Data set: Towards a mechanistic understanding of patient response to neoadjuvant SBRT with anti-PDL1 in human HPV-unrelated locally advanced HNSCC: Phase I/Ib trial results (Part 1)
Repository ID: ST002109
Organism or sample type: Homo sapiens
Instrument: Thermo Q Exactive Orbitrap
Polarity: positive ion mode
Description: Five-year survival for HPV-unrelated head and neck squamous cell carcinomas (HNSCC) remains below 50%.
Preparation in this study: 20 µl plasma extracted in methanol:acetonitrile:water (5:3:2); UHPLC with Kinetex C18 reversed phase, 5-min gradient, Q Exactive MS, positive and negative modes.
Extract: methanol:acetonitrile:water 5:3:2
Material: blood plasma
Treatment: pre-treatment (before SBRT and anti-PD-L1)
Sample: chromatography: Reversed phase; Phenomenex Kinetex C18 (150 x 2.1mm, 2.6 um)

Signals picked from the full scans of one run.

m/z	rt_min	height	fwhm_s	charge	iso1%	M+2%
177.025	0.64	5.8e5	3	-	-	-
106.050	0.64	5.6e5	4	-	-	-
287.014	0.64	4.0e5	1	-	-	-
155.043	0.64	4.0e5	4	-	-	-
151.039	0.64	4.0e5	1	-	-	-
125.021	0.64	3.6e5	1	-	-	-
208.891	0.64	3.5e5	2	-	-	-
148.935	0.64	3.2e5	2	-	-	-
359.091	0.64	3.1e5	1	-	-	-
129.066	0.64	3.4e7	1	1	5	-
132.077	0.64	2.3e7	2	1	4	1
136.048	0.64	7.3e6	2	-	-	-
74.061	0.64	5.9e6	7	-	-	-
383.116	0.64	2.5e6	2	-	-	-
198.085	0.64	1.5e6	3	-	-	-
148.060	0.64	1.1e6	4	-	-	-
122.027	0.64	9.6e5	2	-	-	-
244.079	0.64	8.8e5	3	-	-	-
261.011	0.64	7.5e5	3	-	-	-
248.999	0.64	6.4e5	1	-	-	-
318.970	0.64	4.9e5	1	-	-	-
206.894	0.64	4.8e5	2	-	-	-
320.967	0.64	3.7e5	2	-	-	-
173.030	0.64	3.2e5	2	-	-	-
114.893	0.64	3.0e5	3	-	-	-
196.865	0.64	2.9e5	3	-	-	-
222.868	0.64	2.9e5	1	-	-	-
116.071	0.65	1.8e8	2	1	6	-
140.068	0.65	2.9e7	1	1	5	-
156.042	0.65	6.7e6	2	1	6	8
160.034	0.65	4.3e6	1	-	-	-
138.053	0.65	3.6e6	1	-	-	-
257.147	0.65	2.9e6	1	-	-	-
146.117	0.65	2.6e6	2	1	8	-
74.097	0.65	1.3e6	5	-	-	-
117.068	0.65	7.4e5	2	-	-	-
154.059	0.65	5.5e5	1	-	-	-
276.119	0.65	4.5e5	3	-	-	-
170.033	0.65	2.9e5	2	-	-	-
118.086	0.65	1.7e8	2	1	5	4
70.066	0.65	9.4e6	1	1	5	-
83.022	0.65	7.0e6	2	-	-	-
121.072	0.65	3.1e6	1	-	-	-
102.067	0.65	3.0e6	3	1	3	-
187.058	0.65	1.5e6	1	-	-	-
119.016	0.65	7.5e5	1	-	-	-
229.118	0.65	7.0e5	1	-	-	-
119.084	0.65	6.8e5	2	-	-	-
185.032	0.65	6.3e5	4	-	-	-
175.108	0.65	5.9e5	2	-	-	-
189.123	0.65	5.4e5	2	-	-	-
282.119	0.65	4.4e5	1	-	-	-
205.024	0.65	4.1e5	2	-	-	-
142.047	0.65	4.1e5	2	-	-	-
141.066	0.65	3.5e5	2	-	-	-
173.092	0.65	3.4e5	2	-	-	-
134.027	0.65	3.2e5	1	-	-	-
72.082	0.66	4.8e7	1	1	5	-
182.081	0.66	3.3e7	1	1	10	-
204.123	0.66	3.2e7	1	1	10	-
150.058	0.66	9.0e6	1	-	-	-
144.102	0.66	8.5e6	1	1	7	-
165.055	0.66	8.4e6	1	-	-	-
130.086	0.66	7.8e6	1	1	7	-
169.036	0.66	7.2e6	2	-	-	-
136.076	0.66	6.9e6	1	-	-	-
160.133	0.66	6.4e6	1	-	-	-
229.155	0.66	5.4e6	1	-	-	-
133.032	0.66	3.3e6	1	-	-	-
226.045	0.66	2.9e6	1	-	-	-
247.042	0.66	2.7e6	2	1	9	4
102.128	0.66	2.7e6	1	-	-	-
212.999	0.66	2.6e6	1	-	-	-
123.044	0.66	2.6e6	1	1	9	-
218.139	0.66	2.5e6	1	-	-	-
148.097	0.66	2.2e6	1	-	-	-
261.058	0.66	1.7e6	1	-	-	-
270.958	0.66	1.6e6	2	-	-	-
137.046	0.66	1.3e6	2	-	-	-
119.049	0.66	1.0e6	1	-	-	-
163.053	0.66	9.7e5	1	-	-	-
267.058	0.66	8.5e5	1	-	-	-
286.932	0.66	8.4e5	1	-	-	-
248.976	0.66	7.5e5	2	-	-	-
241.154	0.66	7.5e5	1	-	-	-
242.019	0.66	7.3e5	1	-	-	-
272.955	0.66	6.0e5	2	-	-	-
158.118	0.66	5.9e5	1	-	-	-
139.050	0.66	5.8e5	1	-	-	-
185.042	0.66	5.7e5	2	-	-	-
84.081	0.66	5.3e5	6	-	-	-
143.118	0.66	4.9e5	1	-	-	-
188.128	0.66	4.0e5	1	-	-	-
234.981	0.66	4.0e5	2	-	-	-
154.084	0.66	3.6e5	2	-	-	-
219.097	0.66	3.4e5	2	-	-	-
85.029	0.66	3.4e5	2	-	-	-
277.032	0.66	3.2e5	1	-	-	-
288.929	0.66	3.1e5	1	-	-	-
175.048	0.66	3.0e5	1	-	-	-
